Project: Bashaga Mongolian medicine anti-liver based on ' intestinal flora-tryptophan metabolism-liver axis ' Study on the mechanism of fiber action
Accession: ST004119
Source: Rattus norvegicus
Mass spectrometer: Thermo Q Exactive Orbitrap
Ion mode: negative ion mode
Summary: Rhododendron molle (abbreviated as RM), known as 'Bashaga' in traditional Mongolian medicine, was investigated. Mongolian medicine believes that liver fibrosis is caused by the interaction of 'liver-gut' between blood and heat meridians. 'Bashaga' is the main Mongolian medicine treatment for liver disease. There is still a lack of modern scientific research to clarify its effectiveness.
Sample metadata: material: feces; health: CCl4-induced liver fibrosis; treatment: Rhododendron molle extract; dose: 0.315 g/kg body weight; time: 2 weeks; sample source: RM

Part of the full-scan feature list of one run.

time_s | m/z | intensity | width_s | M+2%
201 | 467.0653 | 2.1e5 | 11 | -
201 | 373.1766 | 1.9e5 | 9 | -
201 | 545.3330 | 1.7e5 | 26 | -
201 | 411.1120 | 1.5e5 | 13 | -
201 | 425.0900 | 1.1e5 | 19 | -
201 | 305.0873 | 6.0e4 | 19 | -
201 | 343.1399 | 4.9e4 | 15 | -
203 | 196.0608 | 1.0e5 | 11 | -
206 | 287.0958 | 5.4e5 | 9 | -
206 | 314.1067 | 4.6e5 | 9 | -
206 | 197.8072 | 4.1e5 | 9 | -
206 | 486.2527 | 3.5e5 | 9 | -
206 | 255.0872 | 3.3e5 | 17 | -
206 | 361.1410 | 2.9e5 | 6 | -
206 | 323.1168 | 2.6e5 | 28 | -
206 | 153.8675 | 2.6e5 | 26 | -
206 | 155.8646 | 2.1e5 | 11 | -
206 | 197.1175 | 2.1e5 | 9 | -
206 | 327.1449 | 1.9e5 | 34 | -
206 | 515.1222 | 1.8e5 | 11 | -
206 | 337.0960 | 1.7e5 | 30 | -
206 | 199.8042 | 1.6e5 | 13 | -
206 | 401.1383 | 1.5e5 | 9 | -
206 | 262.0707 | 1.4e5 | 17 | -
206 | 294.0982 | 1.3e5 | 15 | -
206 | 233.1390 | 1.3e5 | 15 | -
206 | 312.6119 | 1.1e5 | 15 | -
206 | 197.0811 | 1.0e5 | 13 | -
206 | 132.8990 | 9.8e4 | 32 | -
206 | 151.0390 | 8.3e4 | 37 | -
206 | 305.1153 | 6.9e4 | 9 | -
208 | 220.0610 | 6.3e5 | 9 | -
208 | 295.1220 | 6.0e5 | 9 | -
208 | 466.2919 | 4.8e5 | 13 | -
208 | 343.0855 | 4.2e5 | 28 | -
208 | 377.2178 | 4.2e5 | 17 | -
208 | 265.1054 | 4.1e5 | 9 | -
208 | 303.6063 | 3.7e5 | 9 | -
208 | 264.9444 | 2.5e5 | 6 | -
208 | 473.3232 | 2.0e5 | 9 | -
208 | 329.0696 | 2.0e5 | 13 | -
208 | 261.0618 | 1.5e5 | 9 | -
208 | 215.1282 | 1.2e5 | 28 | -
208 | 419.0987 | 1.2e5 | 13 | -
208 | 304.6142 | 1.1e5 | 22 | -
208 | 261.1706 | 1.0e5 | 11 | -
208 | 285.0980 | 8.7e4 | 28 | -
208 | 479.1581 | 8.3e4 | 26 | -
208 | 319.1761 | 8.1e4 | 15 | -
208 | 319.1302 | 7.6e4 | 22 | -
208 | 361.1869 | 5.5e4 | 15 | -
210 | 171.0652 | 1.5e5 | 11 | -
210 | 353.1970 | 1.2e5 | 11 | -
212 | 201.1124 | 3.6e5 | 15 | -
212 | 302.1066 | 1.8e5 | 9 | -
214 | 349.1322 | 6.1e5 | 11 | -
214 | 307.1219 | 5.9e5 | 13 | -
214 | 196.0066 | 4.6e5 | 9 | -
214 | 276.0851 | 4.5e5 | 13 | -
214 | 836.5850 | 4.2e5 | 9 | -
214 | 254.1030 | 4.1e5 | 9 | -
214 | 456.2817 | 4.0e5 | 11 | -
214 | 723.5018 | 3.5e5 | 9 | -
214 | 146.0600 | 3.2e5 | 11 | -
214 | 190.0500 | 3.1e5 | 11 | -
214 | 275.0595 | 3.1e5 | 13 | -
214 | 423.0751 | 3.0e5 | 13 | -
214 | 319.2123 | 2.9e5 | 17 | -
214 | 740.4920 | 2.7e5 | 9 | -
214 | 275.1500 | 2.7e5 | 11 | -
214 | 439.2919 | 2.6e5 | 9 | -
214 | 253.1078 | 2.6e5 | 19 | -
214 | 470.2603 | 2.5e5 | 21 | -
214 | 323.1611 | 2.4e5 | 15 | -
214 | 303.1811 | 2.2e5 | 21 | -
214 | 413.0548 | 2.2e5 | 13 | -
214 | 317.1603 | 2.2e5 | 26 | -
214 | 665.2832 | 2.2e5 | 17 | -
214 | 435.1671 | 2.1e5 | 17 | -
214 | 591.2828 | 2.0e5 | 9 | -
214 | 439.1638 | 2.0e5 | 13 | -
214 | 463.1632 | 2.0e5 | 15 | -
214 | 203.1281 | 1.9e5 | 15 | -
214 | 461.1478 | 1.8e5 | 19 | -
214 | 299.1135 | 1.6e5 | 17 | -
214 | 449.1458 | 1.4e5 | 21 | -
214 | 252.0332 | 1.2e5 | 13 | -
214 | 313.1292 | 1.2e5 | 28 | -
214 | 288.6193 | 1.1e5 | 11 | -
214 | 419.1738 | 9.7e4 | 43 | -
216 | 263.0957 | 6.3e5 | 15 | -
216 | 283.1549 | 5.6e5 | 40 | -
216 | 591.3188 | 5.5e5 | 8 | -
216 | 237.0802 | 5.2e5 | 11 | -
216 | 313.1655 | 4.7e5 | 28 | -
216 | 285.1341 | 4.7e5 | 38 | -
216 | 403.1412 | 3.7e5 | 21 | -
216 | 407.2649 | 3.7e5 | 11 | -
216 | 331.1760 | 3.3e5 | 17 | -
216 | 393.2859 | 3.2e5 | 11 | -
216 | 333.1917 | 3.2e5 | 15 | -
216 | 401.1248 | 2.9e5 | 11 | -
216 | 277.0932 | 2.6e5 | 11 | -
216 | 423.2960 | 2.5e5 | 9 | -
216 | 543.3173 | 2.5e5 | 21 | -
216 | 373.0949 | 2.4e5 | 15 | -
216 | 181.0861 | 2.3e5 | 13 | -
216 | 473.1847 | 2.3e5 | 40 | -
216 | 301.0720 | 2.3e5 | 13 | -
216 | 375.2022 | 2.2e5 | 30 | -
216 | 515.3223 | 2.2e5 | 19 | -
216 | 269.1026 | 2.2e5 | 11 | -
216 | 341.1037 | 2.1e5 | 23 | -
216 | 541.3015 | 2.1e5 | 28 | -
216 | 435.2595 | 2.0e5 | 23 | -
216 | 425.2179 | 2.0e5 | 58 | -
216 | 315.0905 | 1.9e5 | 17 | -
216 | 465.1792 | 1.9e5 | 38 | -
216 | 419.2282 | 1.8e5 | 23 | -
216 | 431.1359 | 1.8e5 | 11 | -
216 | 417.1584 | 1.8e5 | 43 | -
216 | 411.2022 | 1.6e5 | 32 | -
216 | 519.2263 | 1.5e5 | 15 | -
216 | 365.1619 | 1.5e5 | 15 | -
216 | 137.0231 | 1.5e5 | 17 | -
216 | 437.1471 | 1.4e5 | 9 | -
216 | 227.0666 | 1.1e5 | 15 | -
216 | 515.1950 | 1.1e5 | 23 | -
216 | 491.1567 | 1.1e5 | 11 | -
216 | 181.0496 | 1.1e5 | 13 | -
216 | 432.1776 | 9.0e4 | 24 | -
216 | 353.1602 | 8.5e4 | 9 | -
218 | 309.1012 | 4.8e5 | 32 | -
218 | 417.1192 | 4.3e5 | 13 | -
218 | 281.0698 | 3.6e5 | 8 | -
218 | 211.0969 | 2.9e5 | 8 | -
218 | 450.2971 | 2.8e5 | 8 | -
218 | 323.1488 | 2.7e5 | 19 | -
218 | 339.0944 | 2.2e5 | 8 | -
218 | 283.0856 | 2.2e5 | 15 | -
218 | 573.2357 | 1.1e5 | 13 | -
223 | 347.2074 | 2.3e5 | 26 | -
225 | 429.1583 | 6.1e5 | 23 | -
225 | 363.1813 | 6.1e5 | 11 | -
225 | 225.1126 | 6.0e5 | 15 | -
225 | 351.1811 | 5.7e5 | 11 | -
225 | 503.2322 | 5.7e5 | 15 | -
225 | 299.0954 | 5.6e5 | 11 | -
225 | 283.1186 | 5.2e5 | 19 | -
225 | 355.0856 | 4.7e5 | 8 | -
225 | 363.1092 | 4.6e5 | 11 | -
225 | 375.1089 | 4.5e5 | 17 | -
225 | 229.1076 | 3.9e5 | 30 | -
225 | 305.1171 | 3.7e5 | 8 | -
225 | 449.1844 | 3.7e5 | 40 | -
225 | 247.1547 | 3.5e5 | 11 | -
225 | 282.0855 | 3.5e5 | 21 | -
225 | 311.1498 | 3.4e5 | 23 | -
225 | 555.1870 | 3.3e5 | 15 | -
225 | 435.2384 | 3.1e5 | 34 | -
225 | 383.2439 | 3.1e5 | 15 | -
225 | 297.1340 | 3.0e5 | 23 | -
225 | 473.2206 | 2.9e5 | 17 | -
225 | 259.1813 | 2.8e5 | 19 | -
225 | 380.2159 | 2.7e5 | 28 | -
225 | 327.0905 | 2.7e5 | 43 | -
225 | 513.3069 | 2.6e5 | 21 | -
225 | 239.1284 | 2.6e5 | 19 | -
225 | 267.0905 | 2.6e5 | 28 | -
225 | 475.2364 | 2.5e5 | 19 | -
225 | 516.2924 | 2.3e5 | 28 | -
225 | 527.1921 | 2.3e5 | 21 | -
225 | 517.2107 | 2.2e5 | 15 | -
225 | 439.2357 | 2.0e5 | 19 | -
225 | 454.2657 | 2.0e5 | 17 | -
225 | 343.1204 | 2.0e5 | 13 | -
225 | 619.3147 | 1.9e5 | 43 | -
225 | 468.2962 | 1.9e5 | 11 | -
227 | 321.1816 | 6.3e5 | 8 | -
227 | 421.1525 | 6.2e5 | 15 | -
227 | 477.1765 | 5.8e5 | 8 | -
227 | 433.1897 | 5.7e5 | 34 | -
227 | 405.2491 | 5.3e5 | 26 | -
227 | 383.2075 | 5.2e5 | 36 | -
227 | 127.0752 | 5.0e5 | 8 | -
227 | 357.1917 | 4.6e5 | 30 | -
227 | 377.1255 | 4.4e5 | 19 | -
227 | 241.1440 | 4.4e5 | 13 | -
227 | 361.0933 | 4.3e5 | 17 | -
227 | 553.3385 | 4.3e5 | 49 | -
227 | 615.2077 | 4.1e5 | 11 | -
227 | 351.2174 | 4.1e5 | 28 | -
227 | 335.1168 | 3.5e5 | 34 | -
227 | 249.0800 | 3.2e5 | 19 | -
227 | 571.2557 | 3.1e5 | 23 | -
227 | 493.2807 | 2.7e5 | 41 | -
227 | 289.1114 | 2.5e5 | 36 | -
227 | 261.0800 | 2.4e5 | 6 | -
227 | 255.1235 | 2.3e5 | 30 | -
227 | 526.3088 | 2.3e5 | 26 | -
